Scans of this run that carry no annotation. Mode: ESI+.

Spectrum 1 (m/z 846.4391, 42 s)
119.086 [10]
135.080 [3]
281.135 [3]
415.210 [100]
432.237 [42]
846.436 [35]

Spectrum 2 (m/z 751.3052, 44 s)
337.102 [27]
337.181 [3]
437.190 [100]
453.156 [7]
453.173 [9]
691.163 [4]
691.217 [3]
691.246 [4]
715.221 [4]
751.303 [29]

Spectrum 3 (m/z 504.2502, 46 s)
88.077 [2]
100.112 [23]
105.078 [2]
383.968 [14]
405.138 [2]
407.336 [3]
417.213 [3]
443.936 [3]
443.989 [15]
504.252 [100]

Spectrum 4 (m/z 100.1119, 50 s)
53.042 [4]
55.058 [100]
83.088 [69]
100.114 [59]

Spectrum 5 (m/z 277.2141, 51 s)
98.977 [44]
157.014 [37]
158.012 [16]
161.096 [37]
163.076 [16]
203.104 [25]
219.134 [23]
221.119 [100]
235.121 [13]
277.212 [38]

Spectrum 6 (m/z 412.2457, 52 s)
83.088 [6]
100.112 [100]
266.148 [3]
311.157 [3]
312.161 [3]
313.164 [9]
313.244 [3]
325.281 [4]
354.164 [5]
412.248 [98]

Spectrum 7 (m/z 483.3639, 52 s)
187.145 [18]
384.325 [20]
402.339 [30]
412.323 [43]
430.339 [94]
447.335 [20]
448.349 [100]
466.353 [34]
466.370 [52]
483.369 [67]

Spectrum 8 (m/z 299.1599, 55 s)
85.036 [3]
96.951 [6]
130.938 [11]
187.000 [12]
239.131 [14]
243.066 [15]
250.975 [2]
267.193 [4]
281.242 [2]
299.164 [100]

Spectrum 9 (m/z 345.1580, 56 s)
154.067 [10]
163.074 [12]
164.076 [13]
198.015 [13]
242.011 [9]
257.036 [27]
262.982 [19]
301.029 [20]
328.007 [20]
328.080 [100]

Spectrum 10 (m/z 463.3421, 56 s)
381.109 [46]
403.149 [13]
409.314 [13]
421.184 [9]
430.090 [10]
445.324 [12]
445.347 [8]
445.359 [10]
446.098 [10]
463.337 [100]

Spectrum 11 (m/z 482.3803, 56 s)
279.235 [14]
331.263 [11]
387.332 [11]
401.341 [15]
411.326 [38]
429.335 [71]
447.348 [100]
465.328 [11]
465.354 [60]
482.381 [59]

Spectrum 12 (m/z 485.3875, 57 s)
100.115 [9]
331.261 [10]
390.352 [28]
403.356 [9]
404.362 [54]
414.340 [42]
432.351 [93]
450.363 [68]
468.311 [11]
468.376 [100]

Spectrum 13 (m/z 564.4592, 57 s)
59.060 [3]
100.111 [30]
104.108 [4]
252.143 [4]
504.284 [8]
504.321 [7]
505.236 [70]
511.345 [4]
547.332 [10]
564.459 [100]

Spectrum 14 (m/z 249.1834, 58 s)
57.073 [3]
109.092 [4]
133.097 [4]
165.079 [2]
165.098 [5]
166.135 [7]
175.146 [3]
193.122 [20]
231.167 [7]
249.185 [100]

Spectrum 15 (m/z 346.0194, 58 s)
98.985 [7]
115.124 [6]
174.993 [5]
214.052 [8]
250.998 [5]
253.000 [7]
284.022 [9]
302.025 [16]
329.004 [18]
346.020 [100]

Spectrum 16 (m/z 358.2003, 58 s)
91.056 [7]
149.023 [17]
167.089 [3]
205.088 [10]
239.068 [3]
256.964 [18]
309.202 [5]
313.144 [29]
341.093 [39]
358.200 [100]

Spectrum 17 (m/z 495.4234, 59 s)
59.062 [11]
184.072 [100]
185.078 [31]
312.269 [6]
431.352 [8]
435.257 [7]
437.375 [46]
442.340 [7]
477.313 [10]
495.426 [73]

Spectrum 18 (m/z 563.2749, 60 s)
59.064 [4]
317.174 [3]
467.237 [2]
483.413 [2]
503.228 [3]
503.296 [29]
525.275 [3]
527.284 [2]
527.311 [5]
563.276 [100]

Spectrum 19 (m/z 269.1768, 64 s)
67.055 [6]
98.985 [84]
100.989 [100]
127.119 [8]
157.049 [22]
209.126 [7]
212.112 [14]
213.113 [39]
252.173 [26]
269.173 [55]

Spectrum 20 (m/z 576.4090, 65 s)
184.072 [2]
233.186 [2]
277.218 [5]
336.139 [4]
447.278 [2]
516.282 [2]
518.334 [11]
558.399 [3]
559.381 [32]
576.408 [100]

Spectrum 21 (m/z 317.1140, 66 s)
98.977 [8]
154.930 [3]
196.918 [8]
196.957 [3]
256.963 [36]
256.999 [1]
257.015 [1]
282.258 [12]
299.191 [3]
317.114 [100]

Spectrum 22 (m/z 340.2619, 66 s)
74.098 [100]
211.111 [9]
253.150 [6]
267.173 [6]
281.136 [4]
305.211 [5]
305.247 [9]
323.192 [6]
323.217 [9]
340.260 [89]

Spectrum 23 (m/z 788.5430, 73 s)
256.299 [100]
788.548 [23]

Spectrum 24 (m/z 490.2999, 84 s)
70.068 [2]
88.077 [18]
88.114 [82]
100.113 [2]
329.167 [3]
403.240 [4]
473.367 [2]
490.303 [100]

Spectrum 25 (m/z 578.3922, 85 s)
104.108 [2]
184.073 [11]
502.330 [6]
518.319 [3]
520.339 [100]
578.392 [21]

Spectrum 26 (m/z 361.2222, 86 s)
111.009 [15]
129.018 [66]
139.001 [13]
164.078 [7]
185.080 [100]
240.984 [25]
259.154 [63]
287.149 [12]
301.213 [8]
361.224 [74]

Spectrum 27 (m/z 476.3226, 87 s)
74.098 [49]
100.111 [3]
310.157 [2]
318.175 [2]
364.184 [2]
416.195 [1]
433.214 [2]
433.238 [2]
459.282 [2]
476.321 [100]

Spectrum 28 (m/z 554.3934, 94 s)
104.107 [3]
184.073 [14]
478.328 [8]
496.338 [100]
554.390 [12]

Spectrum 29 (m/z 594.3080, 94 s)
104.107 [4]
162.945 [2]
184.072 [5]
236.983 [1]
419.181 [3]
431.186 [5]
475.208 [3]
478.261 [7]
534.283 [12]
594.305 [100]

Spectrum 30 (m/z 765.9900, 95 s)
256.297 [4]
459.247 [21]
518.320 [100]
519.323 [4]
765.984 [18]

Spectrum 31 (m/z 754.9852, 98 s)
104.108 [4]
184.073 [7]
459.246 [20]
478.324 [9]
496.340 [75]
497.349 [3]
507.321 [3]
518.320 [100]
754.988 [52]

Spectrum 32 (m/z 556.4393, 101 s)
184.073 [6]
371.228 [8]
391.357 [5]
415.285 [6]
497.343 [11]
498.345 [69]
503.408 [13]
521.419 [36]
539.421 [34]
556.441 [100]

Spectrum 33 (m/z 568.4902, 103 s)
100.113 [12]
184.073 [36]
256.299 [2]
469.386 [3]
492.346 [4]
509.265 [10]
510.355 [100]
568.492 [45]

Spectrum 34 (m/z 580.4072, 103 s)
104.108 [2]
184.073 [12]
504.344 [6]
522.355 [100]
580.407 [19]

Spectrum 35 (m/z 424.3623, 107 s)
133.086 [11]
155.010 [34]
239.148 [25]
253.251 [8]
304.218 [28]
323.190 [9]
325.282 [26]
407.257 [95]
407.336 [100]
424.360 [94]

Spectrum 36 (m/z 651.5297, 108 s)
59.064 [9]
184.072 [2]
325.213 [3]
349.206 [3]
355.216 [1]
472.369 [2]
551.358 [1]
607.402 [1]
634.389 [1]
651.530 [100]

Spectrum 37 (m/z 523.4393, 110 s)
86.097 [4]
104.107 [21]
105.110 [6]
125.000 [6]
184.073 [100]
185.076 [31]
340.292 [6]
446.275 [3]
505.349 [59]
521.697 [3]

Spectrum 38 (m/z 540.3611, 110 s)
104.108 [5]
184.074 [9]
469.404 [8]
477.394 [8]
482.340 [7]
482.364 [22]
487.417 [18]
505.423 [37]
523.438 [18]
540.364 [100]

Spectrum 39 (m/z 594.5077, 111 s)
100.113 [25]
184.072 [68]
370.194 [3]
495.398 [4]
535.277 [30]
558.461 [7]
559.464 [13]
576.468 [15]
577.480 [3]
594.506 [100]

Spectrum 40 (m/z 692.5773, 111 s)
83.088 [1]
100.113 [13]
184.072 [3]
552.315 [1]
575.461 [2]
593.479 [1]
632.395 [1]
632.426 [3]
634.403 [3]
692.581 [100]

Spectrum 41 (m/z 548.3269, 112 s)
86.097 [4]
100.114 [3]
104.108 [28]
162.955 [2]
184.073 [53]
407.317 [3]
488.312 [2]
489.237 [100]
530.360 [19]
546.563 [3]

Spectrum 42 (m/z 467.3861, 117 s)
59.063 [28]
279.229 [4]
280.239 [3]
396.333 [4]
403.357 [3]
404.363 [27]
414.344 [17]
432.357 [18]
450.365 [17]
467.381 [100]

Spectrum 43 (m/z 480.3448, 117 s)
207.033 [9]
223.063 [16]
266.997 [4]
281.051 [23]
297.082 [12]
339.286 [6]
355.068 [7]
371.101 [8]
463.130 [11]
480.343 [100]

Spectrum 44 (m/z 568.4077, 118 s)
184.073 [12]
492.344 [7]
510.354 [100]
568.408 [16]

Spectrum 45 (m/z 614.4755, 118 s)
104.108 [6]
415.253 [6]
451.218 [22]
473.263 [31]
532.340 [69]
554.310 [13]
579.489 [16]
597.448 [6]
597.479 [11]
614.472 [100]

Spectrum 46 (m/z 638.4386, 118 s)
100.113 [2]
184.073 [28]
279.232 [1]
473.250 [1]
510.358 [2]
575.458 [3]
578.376 [1]
580.371 [4]
585.436 [1]
638.433 [100]

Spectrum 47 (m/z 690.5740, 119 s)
100.114 [12]
184.073 [29]
262.077 [5]
527.206 [32]
532.341 [9]
573.440 [6]
591.459 [11]
630.305 [100]
630.417 [6]
672.429 [6]

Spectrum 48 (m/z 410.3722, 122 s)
59.064 [32]
71.088 [12]
151.076 [17]
165.090 [21]
166.096 [15]
178.095 [13]
308.232 [14]
374.314 [17]
392.328 [18]
410.369 [100]

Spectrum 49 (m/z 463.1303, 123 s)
167.053 [7]
207.032 [37]
223.063 [63]
266.992 [8]
281.051 [100]
297.085 [44]
355.068 [24]
371.096 [37]
445.123 [19]
463.132 [23]

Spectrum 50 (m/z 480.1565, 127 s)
207.032 [38]
223.063 [69]
267.000 [11]
281.051 [100]
297.082 [48]
355.068 [32]
371.101 [37]
445.116 [15]
463.131 [54]
480.161 [16]

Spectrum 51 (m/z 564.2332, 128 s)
100.113 [22]
340.254 [15]
397.305 [11]
415.320 [21]
433.332 [12]
505.263 [14]
529.428 [53]
546.433 [11]
547.431 [100]
564.231 [42]

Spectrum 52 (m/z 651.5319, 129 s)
59.063 [7]
184.072 [100]
185.076 [19]
591.391 [9]
607.384 [8]
651.530 [66]

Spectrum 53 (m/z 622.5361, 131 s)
100.113 [18]
184.073 [70]
459.221 [9]
506.280 [9]
506.294 [7]
562.313 [15]
587.460 [12]
605.362 [5]
605.468 [10]
622.535 [100]

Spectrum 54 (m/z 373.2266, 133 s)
149.135 [7]
161.138 [12]
264.245 [10]
295.197 [100]
313.198 [7]
313.275 [14]
338.285 [11]
355.215 [45]
355.234 [11]
356.107 [56]

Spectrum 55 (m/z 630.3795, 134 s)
100.115 [6]
119.087 [6]
184.072 [3]
397.196 [4]
531.273 [16]
571.346 [5]
588.382 [2]
589.392 [13]
613.502 [2]
630.381 [100]

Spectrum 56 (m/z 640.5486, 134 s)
100.114 [7]
279.234 [2]
435.355 [2]
523.427 [2]
559.470 [5]
577.481 [12]
580.395 [3]
595.491 [6]
622.452 [2]
640.547 [100]

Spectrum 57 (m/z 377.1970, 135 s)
98.973 [2]
256.963 [45]
294.156 [3]
295.194 [28]
317.025 [2]
317.186 [3]
319.203 [7]
335.180 [3]
336.227 [8]
377.196 [100]

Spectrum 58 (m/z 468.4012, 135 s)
100.113 [12]
263.234 [10]
283.175 [27]
391.353 [20]
397.342 [15]
405.372 [29]
415.358 [94]
433.366 [100]
451.377 [50]
468.396 [95]

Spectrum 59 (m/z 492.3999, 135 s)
159.027 [22]
251.045 [30]
251.200 [31]
307.110 [29]
363.172 [59]
419.235 [34]
457.366 [30]
475.294 [63]
475.379 [100]
492.398 [54]

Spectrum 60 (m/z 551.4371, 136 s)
59.063 [13]
100.114 [12]
184.070 [10]
185.082 [8]
295.191 [44]
309.142 [3]
491.160 [4]
506.353 [7]
533.443 [7]
551.438 [100]

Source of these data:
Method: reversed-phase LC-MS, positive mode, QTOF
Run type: pooled QC
Data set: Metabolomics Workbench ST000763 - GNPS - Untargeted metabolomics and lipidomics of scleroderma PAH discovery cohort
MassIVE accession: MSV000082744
